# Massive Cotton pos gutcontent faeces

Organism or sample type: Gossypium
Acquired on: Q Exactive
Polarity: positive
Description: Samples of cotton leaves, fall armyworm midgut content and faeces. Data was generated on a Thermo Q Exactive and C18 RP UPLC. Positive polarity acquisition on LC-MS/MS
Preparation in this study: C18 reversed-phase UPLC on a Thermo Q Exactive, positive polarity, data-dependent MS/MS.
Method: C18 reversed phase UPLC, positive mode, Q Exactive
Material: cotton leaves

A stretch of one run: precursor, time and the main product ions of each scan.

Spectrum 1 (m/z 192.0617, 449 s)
m/z	rel. int.
82.0145	7
86.9932	3
100.0248	5
110.0091	27
123.9646	6
128.0195	100
146.0300	11
151.0359	7
166.9878	4
168.9404	5
169.0349	6

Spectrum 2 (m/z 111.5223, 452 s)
m/z	rel. int.
56.9655	6
60.0449	4
78.9996	20
79.0185	6
79.9973	16
88.0048	100
89.0026	64
97.0101	13
98.0077	7

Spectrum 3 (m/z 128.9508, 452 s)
m/z	rel. int.
59.0610	78
65.0573	52
66.0958	66
71.0861	75
88.0236	100
97.0606	62

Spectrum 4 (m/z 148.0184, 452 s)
m/z	rel. int.
91.0547	7
92.0581	19
97.0081	3
119.0493	11
120.0237	4
120.0528	100
148.0187	7

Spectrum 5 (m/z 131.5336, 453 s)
m/z	rel. int.
73.0476	3
78.9995	13
79.0186	8
88.0049	100
91.0579	3
97.0102	15
99.0038	12
100.0148	3
104.0091	5
115.9646	9
122.0196	32

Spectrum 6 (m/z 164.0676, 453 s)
m/z	rel. int.
82.0144	45
100.0249	100
118.0351	24
123.0407	9
136.0475	16
141.0512	6
146.0320	12

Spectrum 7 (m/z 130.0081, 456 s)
m/z	rel. int.
57.0706	4
74.0970	5
78.9977	38
82.0750	4
85.0074	7
87.0045	5
97.0082	100
102.0136	7
120.0240	40
121.0278	4
130.0083	9

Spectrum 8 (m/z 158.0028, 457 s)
m/z	rel. int.
78.9976	9
95.0863	4
97.0081	16
106.9924	69
115.9645	5
116.9682	3
125.0028	100
148.0187	4
158.0032	5

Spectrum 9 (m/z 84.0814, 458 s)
m/z	rel. int.
56.0502	72
84.0814	100

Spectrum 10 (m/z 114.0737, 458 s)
m/z	rel. int.
62.0245	4
71.0298	11
72.9378	6
73.0475	100
91.0011	4
91.0580	95
114.0739	7

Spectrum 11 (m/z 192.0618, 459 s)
m/z	rel. int.
82.0143	7
86.9932	4
100.0249	9
110.0091	33
123.9646	5
128.0195	100
146.0300	10
151.0351	7
168.9398	4
169.0346	7

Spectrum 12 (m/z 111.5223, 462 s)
m/z	rel. int.
56.9655	6
78.9996	24
79.0184	7
79.9973	12
88.0048	100
89.0025	62
97.0100	8
98.0078	7

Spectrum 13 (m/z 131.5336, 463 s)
m/z	rel. int.
73.0474	5
78.9995	14
79.0185	11
88.0048	100
91.0579	3
97.0101	14
99.0039	11
111.0208	4
115.9644	13
116.9724	4
122.0195	29

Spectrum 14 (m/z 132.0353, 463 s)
m/z	rel. int.
73.0474	11
78.9995	11
79.0184	6
79.9972	11
88.0049	100
89.0026	71
91.0577	12
94.1240	5
97.0100	17
98.0075	13
99.0039	25
100.0144	6
107.1106	5
108.0838	5
115.9644	10
117.9598	7
122.0195	67

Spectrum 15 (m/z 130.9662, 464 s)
m/z	rel. int.
51.9233	3
71.9299	7
75.0266	4
78.9996	17
79.0184	14
88.0048	100
89.9405	17
93.0371	7
97.0099	12
107.9508	9
115.9642	7
125.9612	6
130.9666	9

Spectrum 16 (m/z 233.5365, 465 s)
m/z	rel. int.
145.0759	4
146.0603	7
162.0549	4
164.0707	8
173.0706	12
174.0550	52
175.0578	4
191.0816	100
192.0654	3
192.0847	8
194.9406	4

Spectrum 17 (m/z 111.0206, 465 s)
m/z	rel. int.
56.9655	5
60.0450	3
78.9996	16
79.0185	6
88.0049	100
97.0101	11

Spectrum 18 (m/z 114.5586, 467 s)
m/z	rel. int.
62.0246	11
71.0298	29
72.0815	4
73.0475	78
74.0471	11
74.0508	7
91.0014	4
91.0579	100
92.0575	12
92.0613	8

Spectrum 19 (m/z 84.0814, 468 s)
m/z	rel. int.
56.0502	100
58.9255	28
84.0814	94

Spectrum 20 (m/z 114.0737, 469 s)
m/z	rel. int.
62.0245	3
71.0298	9
72.9378	7
73.0475	100
91.0012	5
91.0579	95
114.0737	6

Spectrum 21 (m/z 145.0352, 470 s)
m/z	rel. int.
62.9298	4
103.9560	5
104.0090	10
121.9665	28
122.0196	100
145.0353	4

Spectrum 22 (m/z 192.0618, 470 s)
m/z	rel. int.
68.9827	3
82.0144	5
86.9933	3
100.0247	8
110.0091	27
123.9647	8
128.0195	100
146.0299	10
151.0243	3
151.0351	8
168.9400	4
169.0346	6

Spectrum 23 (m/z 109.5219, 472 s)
m/z	rel. int.
77.0017	3
77.9994	82
87.0046	100

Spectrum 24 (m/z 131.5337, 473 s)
m/z	rel. int.
78.9997	13
79.0185	11
88.0048	100
91.0578	6
97.0102	15
99.0037	8
104.0088	3
111.0204	3
115.9645	12
122.0195	25

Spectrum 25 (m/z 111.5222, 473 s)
m/z	rel. int.
56.9656	7
60.0451	4
78.9996	19
79.0184	12
79.9974	12
80.0350	3
88.0049	100
89.0026	71
97.0101	12
98.0077	9

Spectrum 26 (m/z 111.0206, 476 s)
m/z	rel. int.
56.9655	5
60.0451	3
78.9996	28
79.0185	7
88.0048	100
97.0101	12

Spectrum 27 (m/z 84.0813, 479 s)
m/z	rel. int.
53.0029	26
56.0502	100
70.0862	20
71.9658	21
84.0815	94

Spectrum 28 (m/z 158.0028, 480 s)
m/z	rel. int.
63.0029	3
74.9382	3
78.9977	13
97.0081	22
106.9924	75
115.9645	7
116.9677	4
125.0028	100
130.0082	4
148.0185	4
158.0029	3

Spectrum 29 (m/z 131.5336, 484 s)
m/z	rel. int.
73.0475	4
78.9996	13
79.0185	13
86.0969	4
88.0048	100
91.0579	4
97.0101	15
99.0036	7
111.0206	6
115.9643	11
116.9722	4
122.0195	31

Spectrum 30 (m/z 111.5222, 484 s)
m/z	rel. int.
56.9656	5
60.0452	3
78.9996	19
79.0185	8
79.9973	12
88.0048	100
89.0026	66
97.0101	10
98.0077	9

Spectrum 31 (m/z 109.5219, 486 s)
m/z	rel. int.
77.9994	74
86.0070	3
87.0046	100

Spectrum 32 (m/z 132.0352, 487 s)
m/z	rel. int.
73.0474	9
78.9995	9
79.0184	7
79.9971	3
86.0971	3
88.0048	100
89.0025	61
91.0578	12
97.0100	11
98.0077	11
99.0038	22
100.0143	5
104.0092	4
115.9643	11
116.9720	5
117.9598	9
122.0196	51
123.0111	3

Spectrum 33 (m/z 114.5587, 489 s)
m/z	rel. int.
62.0245	12
71.0298	33
73.0475	100
74.0471	12
74.0508	11
91.0010	4
91.0579	98
92.0574	13
92.0613	7

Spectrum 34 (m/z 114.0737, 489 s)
m/z	rel. int.
62.0245	4
71.0297	6
72.9378	5
73.0475	100
91.0013	6
91.0579	71
114.0737	5

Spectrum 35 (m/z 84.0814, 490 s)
m/z	rel. int.
55.9522	21
56.0503	100
77.0969	17
84.0815	90

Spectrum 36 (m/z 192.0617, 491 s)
m/z	rel. int.
55.0550	3
68.9828	4
82.0143	6
86.9933	4
100.0249	7
110.0091	30
123.9647	5
128.0195	100
146.0300	10
151.0353	9
158.9969	8
160.0568	5
168.9404	5
169.0348	6

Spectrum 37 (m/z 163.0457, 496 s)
m/z	rel. int.
57.0706	5
80.9456	3
89.0602	6
117.0337	6
121.9570	5
122.0195	12
132.0810	4
135.0443	22
138.0341	6
139.9820	13
140.0299	100
145.0285	18
145.0349	4
163.0458	71

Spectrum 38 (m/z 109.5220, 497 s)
m/z	rel. int.
77.0017	4
77.9994	78
86.0070	3
87.0046	100

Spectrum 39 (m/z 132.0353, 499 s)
m/z	rel. int.
56.9656	3
73.0475	8
73.8945	3
78.9995	16
79.0185	14
79.9973	15
80.9933	4
88.0048	100
89.0026	73
91.0579	11
97.0103	18
98.0078	13
99.0038	20
100.0144	9
104.0090	4
111.0206	5
115.9644	15
117.9598	7
122.0195	52

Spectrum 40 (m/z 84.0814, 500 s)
m/z	rel. int.
56.0502	89
58.9554	25
64.9483	23
84.0814	100

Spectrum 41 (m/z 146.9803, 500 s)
m/z	rel. int.
53.0810	4
64.9280	11
66.0388	4
91.0547	19
100.8916	3
105.9541	8
119.0495	88
121.9475	4
122.0195	4
123.9646	85
124.0152	100
142.0256	7

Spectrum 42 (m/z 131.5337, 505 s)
m/z	rel. int.
78.9996	10
79.0184	5
88.0048	100
97.0102	20
99.0038	7
111.0205	4
115.9645	9
116.9720	5
122.0196	19

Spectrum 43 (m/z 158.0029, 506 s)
m/z	rel. int.
63.0028	3
74.9382	3
78.9977	14
97.0082	16
106.9924	75
115.9646	9
116.9676	6
125.0028	100
130.0080	5
148.0185	4
158.0030	6

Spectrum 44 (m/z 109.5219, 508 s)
m/z	rel. int.
77.9994	70
87.0047	100

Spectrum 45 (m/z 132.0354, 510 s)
m/z	rel. int.
73.0474	4
78.9996	17
79.0184	14
79.9973	10
82.0239	3
88.0048	100
89.0026	69
91.0094	4
91.0578	4
97.0103	20
98.0077	13
99.0037	17
100.0143	4
104.0089	4
112.0183	5
115.9643	12
117.9599	11
122.0195	48

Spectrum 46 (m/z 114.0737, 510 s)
m/z	rel. int.
62.0245	7
71.0297	23
72.9378	9
73.0475	79
91.0011	8
91.0579	100
114.0738	8

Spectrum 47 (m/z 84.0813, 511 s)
m/z	rel. int.
56.0502	74
84.0813	100

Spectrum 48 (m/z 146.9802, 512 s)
m/z	rel. int.
64.9278	12
82.9863	3
82.9891	4
86.0379	3
91.0547	13
94.8630	3
105.9542	15
119.0495	43
123.9646	85
124.0152	100
142.0250	6
146.9805	6

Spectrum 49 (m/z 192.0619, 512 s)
m/z	rel. int.
82.0144	7
100.0248	9
110.0091	30
123.9647	7
128.0195	100
146.0298	12
151.0354	9
168.9402	4
169.0347	5

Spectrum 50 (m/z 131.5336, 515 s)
m/z	rel. int.
78.9995	15
79.0185	8
88.0049	100
97.0102	16
99.0038	6
115.9645	12
116.9724	3
122.0195	18

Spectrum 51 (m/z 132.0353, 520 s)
m/z	rel. int.
78.9997	12
79.0186	7
79.9973	8
80.9932	6
88.0049	100
89.0025	63
97.0100	15
97.0477	4
98.0077	10
99.0039	16
100.0145	9
104.0093	5
112.0185	4
115.9644	13
117.9599	5
122.0196	39
